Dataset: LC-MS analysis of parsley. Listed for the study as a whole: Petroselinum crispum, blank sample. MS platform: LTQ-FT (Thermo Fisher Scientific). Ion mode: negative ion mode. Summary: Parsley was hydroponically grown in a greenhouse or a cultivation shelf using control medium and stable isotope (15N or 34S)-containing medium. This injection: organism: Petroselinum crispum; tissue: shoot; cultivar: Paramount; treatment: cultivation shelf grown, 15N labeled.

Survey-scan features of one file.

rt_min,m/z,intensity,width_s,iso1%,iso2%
51.01,1029.3475,2.7e4,24,-,-
51.05,1197.2600,1.1e5,39,58,25
51.05,699.2503,2.7e4,18,32,-
51.05,1111.2590,2.5e4,20,72,24
51.08,1095.2623,4.1e4,14,-,-
51.08,840.3954,3.7e4,33,-,-
51.08,1021.2635,3.6e4,16,52,-
51.11,593.1512,6.0e4,14,27,-
51.11,695.2559,5.1e4,14,32,-
51.11,549.1251,2.6e4,57,36,-
51.11,647.2917,2.1e4,18,41,-
51.14,971.3419,5.3e4,24,51,-
51.14,989.2579,4.0e4,16,67,17
51.18,777.1878,9.9e4,16,39,11
51.21,865.3712,6.2e4,14,40,-
51.21,719.2918,5.2e4,14,37,-
51.21,443.1558,4.3e4,18,28,-
51.21,397.1504,3.5e4,16,-,-
51.21,1091.2900,2.2e4,16,59,-
51.21,883.2875,2.2e4,12,-,-
51.21,773.3808,2.1e4,12,34,-
51.24,423.2235,9.2e4,18,21,-
51.24,993.2892,3.9e4,36,43,20
51.24,849.2465,3.7e4,12,36,-
51.28,565.3230,4.5e4,16,29,-
51.28,413.1452,3.4e4,16,18,-
51.28,947.3192,2.2e4,16,65,-
51.31,767.3706,4.4e4,46,38,-
51.31,689.3024,4.3e4,14,33,-
51.34,809.3180,9.0e4,12,38,9
51.34,889.3712,2.8e4,12,44,-
51.34,811.2086,2.5e4,16,56,-
51.38,539.2345,6.3e4,24,23,-
51.38,605.3179,5.4e4,20,38,-
51.38,929.4599,2.1e4,12,42,-
51.41,995.3408,4.8e4,20,56,22
51.41,763.2454,3.2e4,18,37,-
51.41,615.2656,2.5e4,14,29,-
51.48,448.2269,5.1e4,14,-,-
51.51,765.1883,2.1e4,14,40,-
